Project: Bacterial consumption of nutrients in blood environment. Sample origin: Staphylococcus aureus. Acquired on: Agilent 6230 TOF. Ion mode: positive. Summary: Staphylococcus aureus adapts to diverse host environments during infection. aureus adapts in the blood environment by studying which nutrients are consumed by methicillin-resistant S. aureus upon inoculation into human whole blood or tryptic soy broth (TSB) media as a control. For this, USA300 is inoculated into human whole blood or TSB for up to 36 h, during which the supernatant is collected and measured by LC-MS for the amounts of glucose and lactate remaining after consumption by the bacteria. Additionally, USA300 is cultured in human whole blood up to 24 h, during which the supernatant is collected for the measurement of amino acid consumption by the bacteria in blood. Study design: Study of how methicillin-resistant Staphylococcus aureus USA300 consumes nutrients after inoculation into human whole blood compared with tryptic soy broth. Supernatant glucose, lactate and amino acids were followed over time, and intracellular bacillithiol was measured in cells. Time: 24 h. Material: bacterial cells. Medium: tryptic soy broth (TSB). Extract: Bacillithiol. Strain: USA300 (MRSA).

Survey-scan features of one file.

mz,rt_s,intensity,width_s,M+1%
268.135,698,9.2e3,4,-
314.290,698,6.8e3,4,-
268.033,698,6.3e3,4,-
630.436,698,6.0e3,4,-
183.164,699,3.0e4,9,-
322.188,699,9.2e3,8,-
431.175,699,7.5e3,45,-
321.150,699,6.6e3,5,-
852.395,700,1.0e4,5,50
199.131,700,8.4e3,5,-
577.351,701,4.1e4,6,36
435.207,701,2.3e4,23,-
457.191,701,1.5e4,5,-
253.207,701,1.5e4,11,-
238.135,701,1.1e4,5,-
717.349,701,6.9e3,74,-
389.142,701,6.7e3,30,-
478.230,701,6.6e3,6,-
824.322,701,6.5e3,90,-
314.189,701,5.8e3,4,-
413.225,702,4.9e4,5,-
266.167,702,3.3e4,6,21
261.165,702,3.1e4,4,-
304.130,702,2.2e4,7,-
564.214,702,1.4e4,5,-
222.162,702,1.3e4,7,-
71.066,702,9.5e3,7,-
436.220,702,9.3e3,10,-
351.185,702,9.1e3,5,-
751.349,702,7.0e3,6,-
207.137,702,6.4e3,6,-
542.247,702,6.2e3,10,-
177.065,703,3.6e4,5,-
135.105,703,3.4e4,6,-
287.177,703,3.0e4,4,-
437.150,703,2.5e4,7,-
213.124,703,2.0e4,6,-
265.191,703,1.7e4,5,-
178.128,703,9.2e3,47,-
697.228,703,8.3e3,5,-
495.107,703,7.5e3,4,-
171.057,703,7.2e3,4,-
272.167,703,6.8e3,4,-
157.135,703,5.9e3,4,-
250.182,704,1.9e4,7,-
458.387,704,8.4e3,157,-
909.412,704,7.2e3,4,-
281.198,704,7.1e3,10,-
465.264,704,6.9e3,18,-
136.124,704,5.9e3,15,-
223.161,705,2.7e4,10,-
301.192,705,1.8e4,5,-
286.183,705,9.2e3,9,-
251.191,706,1.5e4,8,-
303.171,706,1.1e4,7,-
711.241,706,9.4e3,5,-
509.123,706,7.3e3,5,-
226.124,706,6.7e3,4,-
505.179,706,6.1e3,5,-
359.172,707,3.6e4,5,-
451.166,707,3.2e4,6,-
337.190,707,2.3e4,4,28
203.143,707,2.1e4,6,-
429.181,707,2.0e4,10,-
264.198,707,1.9e4,7,-
407.200,707,1.8e4,6,-
218.157,707,1.5e4,6,-
619.250,707,1.5e4,4,-
249.132,707,1.4e4,4,-
686.401,707,1.4e4,5,-
765.416,707,1.3e4,10,53
232.110,707,1.3e4,6,-
598.337,707,1.3e4,6,-
527.257,707,1.1e4,4,-
267.069,707,1.1e4,6,-
329.193,707,1.0e4,6,-
130.585,707,9.6e3,8,-
204.142,707,9.6e3,6,-
221.158,707,8.9e3,5,-
743.433,707,8.7e3,12,54
513.264,707,8.0e3,4,-
555.297,707,8.0e3,4,-
576.356,707,6.5e3,4,-
394.247,707,6.1e3,5,-
129.102,708,3.9e4,58,-
448.188,708,3.1e4,6,23
318.106,708,2.7e4,6,-
391.193,708,1.7e4,5,-
227.148,708,1.6e4,12,-
317.190,708,1.5e4,9,-
495.248,708,1.5e4,6,-
355.140,708,1.3e4,4,-
56.050,708,1.3e4,6,-
287.236,708,1.1e4,5,-
205.154,708,9.5e3,4,-
342.218,708,7.9e3,4,-
541.248,708,7.8e3,39,-
263.190,708,6.1e3,9,-
448.254,709,1.2e4,30,-
511.415,709,6.9e3,6,-
291.209,710,2.8e4,6,-
273.222,710,1.7e4,6,-
114.018,710,7.4e3,20,-
109.523,710,6.6e3,4,-
364.203,710,6.5e3,4,-
93.504,710,6.4e3,15,-
219.091,711,3.7e4,5,-
537.202,711,3.3e4,5,-
431.234,711,3.1e4,4,-
540.179,711,2.8e4,9,-
518.199,711,2.1e4,6,26
348.087,711,1.9e4,7,-
412.229,711,1.8e4,7,-
453.216,711,1.8e4,9,-
445.252,711,1.5e4,6,-
370.229,711,9.3e3,12,-
338.058,712,1.2e4,6,-
210.199,712,1.1e4,5,-
245.033,712,9.7e3,6,-
131.571,713,5.2e4,8,-
226.018,713,5.2e4,6,13
91.505,713,4.8e4,7,-
184.989,713,4.6e4,6,-
132.533,713,4.3e4,6,-
120.568,713,2.8e4,6,-
111.521,713,2.6e4,6,-
243.034,713,2.3e4,7,-
186.985,713,1.7e4,7,-
307.213,713,1.7e4,6,35
127.027,713,1.6e4,5,-
282.285,713,1.6e4,68,-
98.008,713,1.5e4,6,-
132.073,713,1.3e4,16,-
70.032,713,1.3e4,28,-
189.077,713,1.1e4,4,-
112.520,713,1.1e4,5,-
143.961,713,1.1e4,6,-
133.033,713,9.3e3,6,-
310.199,713,8.8e3,5,-
604.419,713,8.5e3,4,-
169.568,713,8.4e3,4,-
288.217,713,8.0e3,11,-
202.005,713,7.8e3,6,-
133.533,713,6.9e3,4,-
92.505,713,6.7e3,4,-
587.281,713,5.8e3,61,-
243.113,714,4.9e4,4,-
120.069,714,4.4e4,23,-
111.561,714,4.3e4,7,-
112.059,714,3.4e4,21,-
84.036,714,3.1e4,7,-
99.555,714,3.1e4,7,-
83.997,714,2.9e4,7,-
91.048,714,2.8e4,23,-
231.113,714,2.2e4,7,-
91.545,714,2.1e4,20,-
245.125,714,2.1e4,4,-
103.057,714,2.0e4,16,-
75.530,714,2.0e4,7,-
128.575,714,1.8e4,13,-
94.048,714,1.7e4,20,-
613.409,714,1.5e4,7,35
206.064,714,1.3e4,11,-
84.994,714,1.3e4,7,-
103.552,714,1.3e4,23,-
177.559,714,1.3e4,6,-
82.540,714,1.3e4,26,-
140.579,714,1.2e4,29,-
206.580,714,1.2e4,5,-
214.098,714,1.1e4,6,-
113.018,714,1.0e4,6,-
73.532,714,1.0e4,20,-
83.521,714,9.6e3,20,-
215.989,714,8.4e3,5,-
134.573,714,7.8e3,27,-
84.537,714,7.3e3,5,-
67.020,714,7.2e3,42,-
293.192,714,7.0e3,5,-
85.034,714,5.8e3,9,-
184.077,715,2.7e4,10,-
585.378,715,7.9e3,6,-
397.239,716,1.0e4,8,-
635.372,717,5.0e4,6,38
237.213,717,3.6e4,6,-
621.377,717,2.6e4,6,41
305.225,717,2.1e4,13,-
269.037,717,9.4e3,31,-
210.994,717,7.8e3,32,-
289.107,717,7.7e3,29,-
349.189,717,7.4e3,24,-
251.229,717,7.3e3,11,-
395.237,717,6.2e3,13,-
376.128,717,6.1e3,36,-
268.086,717,6.1e3,5,-
426.246,718,2.5e4,11,25
346.220,718,8.8e3,7,-
173.611,718,8.7e3,5,-
330.142,718,8.2e3,7,-
464.197,718,8.0e3,7,-
287.225,718,7.9e3,6,-
